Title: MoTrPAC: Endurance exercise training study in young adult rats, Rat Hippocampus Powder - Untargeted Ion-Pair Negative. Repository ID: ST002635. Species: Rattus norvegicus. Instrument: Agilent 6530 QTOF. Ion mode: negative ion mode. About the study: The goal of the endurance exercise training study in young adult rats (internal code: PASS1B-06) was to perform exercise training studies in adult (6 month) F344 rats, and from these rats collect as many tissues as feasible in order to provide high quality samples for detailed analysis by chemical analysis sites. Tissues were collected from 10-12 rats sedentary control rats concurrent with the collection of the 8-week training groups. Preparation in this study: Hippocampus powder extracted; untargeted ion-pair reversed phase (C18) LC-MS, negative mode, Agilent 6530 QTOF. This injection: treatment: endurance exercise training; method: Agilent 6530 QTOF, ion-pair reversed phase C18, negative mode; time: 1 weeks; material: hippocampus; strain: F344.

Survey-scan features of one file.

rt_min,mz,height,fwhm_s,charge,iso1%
14.97,528.275,2.1e3,11,-,-
14.97,688.322,1.6e3,7,-,-
15.00,59.014,4.5e3,7,-,-
15.00,647.321,2.4e3,7,-,-
15.00,570.329,2.3e3,7,-,-
15.00,497.314,2.3e3,7,-,-
15.00,1115.185,1.8e3,6,-,-
15.00,472.004,1.5e3,6,-,-
15.00,583.286,1.2e3,5,-,-
15.02,945.231,3.5e3,5,1,41
15.02,730.621,2.6e3,7,1,68
15.02,629.243,2.0e3,6,-,-
15.02,493.338,1.9e3,7,-,-
15.02,882.533,1.9e3,5,-,-
15.02,1081.719,1.9e3,7,-,-
15.02,543.317,1.8e3,7,-,-
15.02,469.029,1.5e3,7,-,-
15.02,402.298,1.2e3,7,-,-
15.02,390.001,1.1e3,7,-,-
15.04,591.293,4.6e3,5,-,-
15.04,679.247,4.6e3,6,1,28
15.04,764.223,3.5e3,5,-,-
15.04,607.265,3.4e3,5,1,36
15.04,389.309,3.0e3,7,1,38
15.04,571.853,2.3e3,7,-,-
15.04,297.153,2.1e3,7,-,-
15.04,667.624,1.6e3,7,1,52
15.04,486.875,1.6e3,7,-,-
15.04,714.222,1.6e3,5,-,-
15.04,1040.036,1.3e3,7,-,-
15.04,1052.619,1.2e3,4,-,-
15.04,676.274,1.2e3,4,-,-
15.05,362.238,4.0e3,5,-,-
15.05,604.407,3.4e3,5,-,-
15.05,741.808,3.3e3,7,-,-
15.05,826.786,3.0e3,7,-,-
15.05,337.206,2.9e3,4,-,-
15.05,470.262,2.8e3,7,-,-
15.05,1166.695,2.4e3,7,-,-
15.05,849.065,2.1e3,5,-,-
15.05,810.599,1.9e3,7,-,-
15.05,401.899,1.8e3,7,-,-
15.05,934.179,1.8e3,5,1,41
15.05,312.172,1.8e3,7,-,-
15.05,822.612,1.5e3,7,-,-
15.05,579.349,1.4e3,7,-,-
15.05,787.613,1.3e3,7,-,-
15.05,1104.133,1.2e3,5,-,-
15.05,349.206,1.1e3,5,-,-
15.05,797.420,1.1e3,7,-,-
15.07,509.156,4.2e3,5,-,-
15.07,682.284,4.0e3,4,-,-
15.07,494.297,3.8e3,17,-,-
15.07,484.277,3.7e3,4,1,26
15.07,656.832,3.2e3,7,-,-
15.07,679.110,3.1e3,5,-,-
15.07,996.741,2.6e3,7,-,-
15.07,764.087,2.4e3,5,-,-
15.07,657.278,2.0e3,5,-,-
15.07,575.374,2.0e3,7,-,-
15.07,421.204,2.0e3,4,-,-
15.07,727.376,1.8e3,7,-,-
15.07,1019.157,1.6e3,5,-,-
15.07,231.943,1.3e3,7,-,-
15.07,1103.998,1.2e3,4,-,-
15.07,955.976,1.2e3,7,-,-
15.07,554.007,1.1e3,7,-,-
15.09,491.322,1.2e3,5,-,-
15.12,59.010,4.1e3,5,-,-
15.12,721.276,2.9e3,5,1,35
15.12,486.838,1.6e3,5,-,-
15.12,537.215,1.5e3,4,-,-
15.12,508.182,1.3e3,5,-,-
15.12,603.303,1.2e3,5,-,-
15.12,495.261,1.1e3,5,-,-
15.12,894.187,1.1e3,5,-,-
15.14,983.919,4.8e3,5,-,-
15.14,1137.542,4.6e3,5,1,73
15.14,1067.103,4.3e3,5,1,47
15.14,424.145,4.2e3,5,-,-
15.14,834.467,3.4e3,5,-,-
15.14,911.693,2.9e3,5,-,-
15.14,573.379,2.9e3,5,1,33
15.14,724.246,2.2e3,5,1,49
15.14,480.272,2.0e3,7,-,-
15.14,130.935,1.9e3,5,-,-
15.14,388.223,1.8e3,4,-,-
15.14,919.438,1.7e3,5,1,67
15.14,560.280,1.5e3,4,-,-
15.14,731.568,1.5e3,5,1,62
15.14,611.224,1.4e3,5,-,-
15.14,822.549,1.4e3,5,-,-
15.14,708.353,1.3e3,5,-,-
15.14,809.218,1.3e3,5,-,-
15.14,460.270,1.2e3,4,-,-
15.14,899.166,1.1e3,4,-,-
15.15,1152.074,3.8e3,5,1,35
15.15,496.274,3.5e3,7,1,36
15.15,509.117,2.8e3,5,-,-
15.15,679.198,2.3e3,5,-,-
15.15,604.362,2.3e3,9,-,-
15.15,591.246,1.9e3,5,-,-
15.15,143.980,1.8e3,5,-,-
15.15,1004.541,1.7e3,5,1,68
15.15,764.165,1.6e3,5,-,-
15.15,820.450,1.4e3,7,1,53
15.15,981.944,1.4e3,5,-,-
15.15,1039.959,1.4e3,5,-,-
15.15,629.195,1.3e3,5,-,-
15.15,849.137,1.2e3,5,-,-
15.15,694.335,1.1e3,4,-,-
15.15,132.913,1.1e3,4,-,-
15.17,594.223,3.7e3,5,1,43
15.17,656.782,2.9e3,5,-,-
15.17,381.202,2.8e3,4,-,-
15.17,1081.636,2.6e3,5,-,-
15.17,327.172,2.5e3,5,-,-
15.17,471.968,2.5e3,4,-,-
15.17,729.339,1.9e3,4,1,55
15.17,741.338,1.8e3,4,1,59
15.17,573.262,1.7e3,5,-,-
15.17,575.329,1.6e3,5,-,-
15.22,924.371,3.9e3,4,1,60
15.22,458.350,2.4e3,5,1,37
15.22,801.234,2.3e3,6,-,-
15.22,716.256,2.3e3,6,-,-
15.22,818.205,1.8e3,4,-,-
15.22,744.371,1.7e3,6,-,-
15.22,886.210,1.6e3,4,-,-
15.22,549.320,1.6e3,5,-,-
15.22,737.397,1.6e3,5,-,-
15.22,571.338,1.5e3,7,-,-
15.22,667.624,1.4e3,14,-,-
15.22,822.611,1.4e3,12,-,-
15.22,734.425,1.3e3,8,-,-
15.22,561.300,1.2e3,6,-,-
15.22,740.433,1.2e3,4,-,-
15.22,461.365,1.2e3,5,-,-
15.22,369.220,1.1e3,5,-,-
15.22,569.327,1.1e3,4,-,-
15.22,493.338,1.1e3,8,-,-
15.22,668.626,1.1e3,20,-,-
15.24,1008.225,4.7e3,5,1,36
15.24,673.368,3.7e3,6,1,31
15.24,648.249,3.6e3,5,-,-
15.24,1093.201,3.2e3,5,1,36
15.24,481.331,3.2e3,4,1,36
15.24,527.336,3.1e3,5,-,-
15.24,999.641,2.8e3,5,1,50
15.24,1178.180,2.8e3,5,1,40
15.24,733.226,2.7e3,5,-,-
15.24,543.326,2.6e3,5,-,-
15.24,461.289,2.1e3,8,-,-
15.24,1084.616,1.9e3,4,-,-
15.24,469.285,1.9e3,4,-,-
15.24,461.320,1.7e3,7,-,-
15.24,760.426,1.7e3,5,-,-
15.24,835.293,1.6e3,5,-,-
15.24,709.366,1.4e3,4,-,-
15.24,744.409,1.4e3,7,-,-
15.24,776.434,1.2e3,4,-,-
15.24,432.217,1.1e3,7,-,-
15.24,903.182,1.1e3,4,-,-
15.24,772.362,1.1e3,10,-,-
15.25,687.384,4.1e3,9,1,53
15.25,1189.661,3.4e3,5,-,-
15.25,670.392,2.8e3,9,1,34
15.25,750.318,2.0e3,5,-,-
15.25,506.326,1.7e3,5,-,-
15.25,747.344,1.7e3,5,-,-
15.25,513.310,1.6e3,4,-,-
15.25,723.382,1.6e3,10,1,64
15.25,1101.708,1.3e3,5,-,-
15.25,566.501,1.2e3,9,-,-
15.25,556.979,1.1e3,12,-,-
15.27,684.408,3.9e3,7,1,36
15.27,143.992,3.3e3,14,-,-
15.27,613.289,3.1e3,8,1,44
15.27,974.631,3.1e3,5,-,-
15.27,610.313,2.2e3,7,1,32
15.27,622.233,1.7e3,7,-,-
15.27,707.212,1.6e3,6,-,-
15.27,1026.319,1.5e3,9,1,60
15.27,753.393,1.2e3,10,1,57
15.27,1126.615,1.1e3,10,-,-
15.29,537.257,4.6e3,7,1,27
15.29,1075.694,3.8e3,7,1,56
15.29,534.282,3.5e3,6,-,-
15.29,630.376,3.3e3,7,1,42
15.29,633.353,3.3e3,7,1,39
15.29,806.304,3.0e3,9,-,-
15.29,950.387,2.8e3,6,1,46
15.29,1019.650,2.4e3,7,1,60
15.29,720.406,2.0e3,9,1,56
15.29,806.499,1.7e3,12,1,82
15.29,1160.674,1.5e3,7,1,51
15.29,748.549,1.2e3,13,-,-
15.29,1157.696,1.2e3,6,-,-
15.30,718.353,4.6e3,8,1,32
15.30,970.135,4.5e3,5,1,32
